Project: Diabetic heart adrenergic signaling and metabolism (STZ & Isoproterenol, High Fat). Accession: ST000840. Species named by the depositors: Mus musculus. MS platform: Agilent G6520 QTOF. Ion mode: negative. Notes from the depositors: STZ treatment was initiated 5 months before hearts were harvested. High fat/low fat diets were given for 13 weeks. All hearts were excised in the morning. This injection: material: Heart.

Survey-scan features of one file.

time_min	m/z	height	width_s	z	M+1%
26.52	611.322	8.7e2	6	-	-
26.52	417.266	8.4e2	8	-	-
26.52	838.435	8.2e2	4	-	-
26.52	624.341	8.1e2	12	-	-
26.52	722.371	8.0e2	7	-	-
26.52	566.312	7.6e2	13	-	-
26.52	341.035	7.1e2	14	-	-
26.54	529.293	1.6e3	24	-	-
26.54	715.364	1.6e3	9	-	-
26.54	681.359	1.6e3	27	-	-
26.54	725.379	1.5e3	16	1	62
26.54	513.295	1.5e3	29	-	-
26.54	684.349	1.5e3	12	-	-
26.54	517.284	1.5e3	42	-	-
26.54	636.354	1.5e3	18	-	-
26.54	448.275	1.4e3	53	-	-
26.54	710.346	1.3e3	9	-	-
26.54	741.371	1.3e3	18	-	-
26.54	651.355	1.3e3	16	-	-
26.54	460.286	1.3e3	14	-	-
26.54	667.340	1.2e3	19	1	60
26.54	633.360	1.2e3	12	-	-
26.54	620.336	1.2e3	14	-	-
26.54	692.359	1.2e3	11	-	-
26.54	655.351	1.2e3	10	-	-
26.54	339.033	1.1e3	13	-	-
26.54	855.427	9.6e2	14	-	-
26.54	853.430	9.4e2	8	-	-
26.54	544.289	9.4e2	15	-	-
26.54	545.293	9.3e2	13	-	-
26.54	815.400	9.2e2	10	-	-
26.54	792.415	8.5e2	6	-	-
26.54	579.310	8.1e2	12	-	-
26.54	733.379	7.8e2	14	-	-
26.54	650.364	7.7e2	8	-	-
26.54	615.330	7.4e2	7	-	-
26.54	573.314	7.1e2	16	-	-
26.55	685.356	1.6e3	20	-	-
26.55	715.373	1.6e3	18	1	64
26.55	739.378	1.6e3	13	-	-
26.55	418.249	1.5e3	18	-	-
26.55	656.345	1.5e3	16	-	-
26.55	470.257	1.4e3	42	-	-
26.55	662.362	1.4e3	11	-	-
26.55	783.407	1.3e3	12	1	80
26.55	779.387	1.3e3	18	1	74
26.55	677.351	1.2e3	6	-	-
26.55	659.357	1.2e3	30	-	-
26.55	743.381	1.2e3	13	-	-
26.55	658.352	1.2e3	18	-	-
26.55	811.421	1.1e3	12	-	-
26.55	445.270	1.1e3	6	-	-
26.55	649.357	1.1e3	16	-	-
26.55	623.344	1.1e3	15	-	-
26.55	772.383	1.0e3	14	-	-
26.55	732.376	9.3e2	14	-	-
26.55	642.330	8.9e2	10	-	-
26.55	818.422	8.7e2	17	-	-
26.55	364.235	8.4e2	9	-	-
26.55	627.338	8.4e2	18	-	-
26.55	825.413	8.2e2	6	-	-
26.55	800.410	7.5e2	10	-	-
26.55	479.260	7.4e2	17	-	-
26.55	464.272	7.1e2	13	-	-
26.57	737.372	1.8e3	25	-	-
26.57	462.278	1.7e3	43	-	-
26.57	769.373	1.4e3	16	-	-
26.57	738.363	1.4e3	16	-	-
26.57	811.412	1.3e3	21	-	-
26.57	771.390	1.3e3	19	-	-
26.57	731.363	1.3e3	24	-	-
26.57	593.332	1.2e3	14	-	-
26.57	740.377	1.2e3	18	-	-
26.57	817.430	1.2e3	11	-	-
26.57	857.429	1.1e3	5	-	-
26.57	773.391	1.1e3	4	-	-
26.57	829.423	1.1e3	10	-	-
26.57	714.372	1.1e3	18	-	-
26.57	294.892	1.1e3	39	-	-
26.57	795.398	1.0e3	5	-	-
26.57	810.418	1.0e3	13	-	-
26.57	165.042	1.0e3	8	-	-
26.57	828.405	9.5e2	15	-	-
26.57	801.401	9.5e2	19	-	-
26.57	259.977	9.2e2	14	-	-
26.57	827.422	9.2e2	15	-	-
26.57	500.275	9.0e2	17	-	-
26.57	759.382	8.9e2	20	-	-
26.57	720.354	8.6e2	11	-	-
26.57	760.378	8.3e2	6	-	-
26.57	776.377	8.2e2	11	-	-
26.57	874.434	8.0e2	9	-	-
26.57	782.407	7.5e2	8	-	-
26.57	734.373	7.4e2	20	-	-
26.57	235.114	7.4e2	38	-	-
26.57	881.425	7.4e2	6	-	-
26.59	754.379	1.6e3	15	-	-
26.59	723.364	1.6e3	21	1	68
26.59	809.431	1.4e3	13	-	-
26.59	582.368	1.4e3	33	-	-
